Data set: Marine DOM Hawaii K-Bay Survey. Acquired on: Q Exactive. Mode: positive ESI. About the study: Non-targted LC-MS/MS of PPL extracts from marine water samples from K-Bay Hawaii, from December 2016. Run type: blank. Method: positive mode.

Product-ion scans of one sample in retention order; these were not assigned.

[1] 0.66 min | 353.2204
  [83.061,285]
  [124.087,1653]
  [148.087,2012]
  [230.140,10000]
  [231.144,1644]

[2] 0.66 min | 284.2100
  [84.959,354]
  [87.883,308]
  [89.060,6636]
  [91.928,365]
  [95.086,376]
  [103.039,405]
  [133.086,5630]
  [139.923,354]
  [152.057,665]
  [216.100,772]
  [239.149,10000]
  [240.153,1825]

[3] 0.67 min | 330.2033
  [80.948,223]
  [83.060,910]
  [87.044,438]
  [124.087,7036]
  [125.071,446]
  [125.091,320]
  [148.087,1663]
  [165.113,6870]
  [166.098,2095]
  [166.117,263]
  [167.101,269]
  [175.096,240]
  [207.124,10000]
  [208.109,304]
  [208.127,1388]
  [230.139,254]
  [322.794,210]
  [330.207,266]

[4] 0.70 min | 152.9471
  [84.960,1085]
  [86.943,319]
  [88.953,403]
  [88.991,1669]
  [89.002,491]
  [93.070,286]
  [101.012,269]
  [102.022,1440]
  [107.001,1282]
  [107.086,477]
  [108.961,2045]
  [109.065,405]
  [109.101,359]
  [109.959,10000]
  [111.023,1665]
  [111.044,341]
  [111.968,1526]
  [112.967,2174]
  [120.032,281]
  [125.039,292]
  [125.096,309]
  [126.055,320]
  [127.050,378]
  [129.979,1056]
  [130.017,2482]
  [130.981,1443]
  [136.075,294]
  [140.030,446]

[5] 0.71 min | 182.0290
  [80.945,276]
  [90.948,498]
  [97.969,228]
  [105.963,513]
  [112.967,487]
  [113.964,9189]
  [116.966,1469]
  [128.019,243]
  [130.982,1820]
  [131.954,224]
  [131.974,3423]
  [141.959,1619]
  [144.997,1312]
  [156.997,833]
  [159.013,10000]
  [159.969,1903]
  [160.014,1172]

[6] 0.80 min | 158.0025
  [78.997,608]
  [84.960,10000]
  [88.969,435]
  [90.948,779]
  [90.977,496]
  [97.008,3308]
  [102.970,1980]
  [106.992,3328]
  [111.968,717]
  [112.966,461]
  [113.964,1194]
  [116.966,936]
  [120.981,650]
  [125.002,7676]
  [125.961,247]
  [128.951,2107]
  [130.982,1609]
  [131.974,589]
  [135.945,409]
  [143.996,294]
  [144.997,1194]
  [146.961,1542]
  [153.956,283]

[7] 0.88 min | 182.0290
  [80.945,320]
  [90.948,569]
  [113.964,8096]
  [116.966,1403]
  [130.982,2021]
  [131.953,213]
  [131.974,3169]
  [141.959,1628]
  [144.997,1410]
  [149.961,211]
  [156.997,824]
  [159.013,10000]
  [159.969,1661]
  [160.014,1213]

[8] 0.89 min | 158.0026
  [78.997,963]
  [84.960,1392]
  [88.968,347]
  [90.948,475]
  [90.977,239]
  [97.008,3894]
  [102.970,381]
  [106.992,4182]
  [107.951,309]
  [111.968,359]
  [113.964,283]
  [116.966,447]
  [125.003,10000]
  [125.961,513]
  [128.951,2338]
  [130.982,692]
  [135.945,1073]
  [144.998,500]
  [146.961,1530]
  [153.956,715]

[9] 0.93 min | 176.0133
  [78.997,446]
  [88.969,1031]
  [90.948,397]
  [97.008,2142]
  [106.992,4248]
  [107.950,654]
  [113.964,245]
  [114.971,474]
  [118.086,251]
  [125.003,10000]
  [125.961,919]
  [128.951,5474]
  [130.982,457]
  [135.945,2086]
  [146.961,3752]
  [148.019,270]
  [149.023,1039]
  [153.956,1412]
  [153.997,450]
  [158.003,2489]
  [158.961,781]
  [176.014,1486]

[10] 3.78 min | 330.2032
  [75.898,278]
  [83.060,679]
  [90.977,1221]
  [124.087,6050]
  [133.102,329]
  [148.087,1256]
  [165.114,4937]
  [166.098,2412]
  [166.117,567]
  [183.119,338]
  [207.124,10000]
  [208.126,1565]
  [317.911,296]

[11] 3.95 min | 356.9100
  [90.977,10000]
  [166.964,364]
  [169.050,399]
  [220.934,8379]
  [288.922,2490]

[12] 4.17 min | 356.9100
  [90.977,10000]
  [161.161,348]
  [220.935,7949]
  [288.921,3047]
  [339.222,443]

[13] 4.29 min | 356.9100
  [90.977,10000]
  [130.874,342]
  [220.934,6851]
  [222.142,329]
  [288.922,2612]

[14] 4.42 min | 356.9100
  [76.030,319]
  [90.977,10000]
  [110.927,418]
  [147.849,365]
  [220.935,9009]
  [256.798,376]
  [288.922,3203]
  [318.818,458]

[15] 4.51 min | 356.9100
  [90.977,10000]
  [157.995,323]
  [220.935,7603]
  [288.921,2236]

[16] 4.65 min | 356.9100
  [85.026,367]
  [90.977,10000]
  [220.934,7803]
  [240.852,378]
  [288.921,2642]
  [289.925,435]

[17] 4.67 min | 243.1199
  [122.089,349]
  [197.012,2734]
  [197.115,439]
  [220.909,599]
  [243.120,10000]

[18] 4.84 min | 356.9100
  [89.060,1570]
  [90.977,10000]
  [133.086,1241]
  [220.935,8218]
  [221.938,403]
  [288.922,2156]

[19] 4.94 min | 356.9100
  [90.977,10000]
  [220.935,7734]
  [282.755,380]
  [288.921,2100]

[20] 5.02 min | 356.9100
  [89.060,259]
  [90.977,10000]
  [92.953,287]
  [98.072,300]
  [161.087,326]
  [220.934,7832]
  [263.947,282]
  [287.883,405]
  [288.921,3098]
  [298.894,347]

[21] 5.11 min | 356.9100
  [90.977,10000]
  [185.170,350]
  [207.951,359]
  [220.935,7104]
  [221.939,424]
  [288.921,2949]

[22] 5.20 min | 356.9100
  [90.977,10000]
  [162.909,307]
  [218.175,429]
  [220.935,7378]
  [287.885,371]
  [288.922,3464]

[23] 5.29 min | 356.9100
  [90.977,10000]
  [220.935,7119]
  [240.770,319]
  [288.922,2742]

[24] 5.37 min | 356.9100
  [78.056,267]
  [86.958,288]
  [90.977,10000]
  [106.864,279]
  [125.078,262]
  [127.874,351]
  [220.935,8403]
  [288.922,2408]

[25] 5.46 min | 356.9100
  [90.977,10000]
  [111.864,245]
  [220.934,7354]
  [288.923,2522]
  [344.656,271]
  [349.814,323]

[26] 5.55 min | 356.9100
  [90.977,10000]
  [159.907,323]
  [220.935,8003]
  [284.727,403]
  [288.921,3245]

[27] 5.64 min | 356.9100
  [90.977,10000]
  [168.185,295]
  [220.935,9404]
  [288.922,3586]
  [320.289,356]
  [322.854,351]

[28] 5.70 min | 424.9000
  [90.977,10000]
  [150.125,675]
  [209.826,638]
  [220.935,9927]
  [280.703,724]
  [288.921,6030]
  [397.834,754]

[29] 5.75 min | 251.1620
  [80.948,1970]
  [104.107,1608]
  [111.099,284]
  [172.918,333]
  [174.902,300]
  [196.899,349]
  [210.951,307]
  [251.162,10000]

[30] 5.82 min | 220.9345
  [90.977,10000]
  [91.054,1078]
  [119.049,4084]
  [135.044,1024]
  [163.039,2444]
  [163.075,823]
  [174.985,1836]
  [178.123,4121]
  [198.000,813]
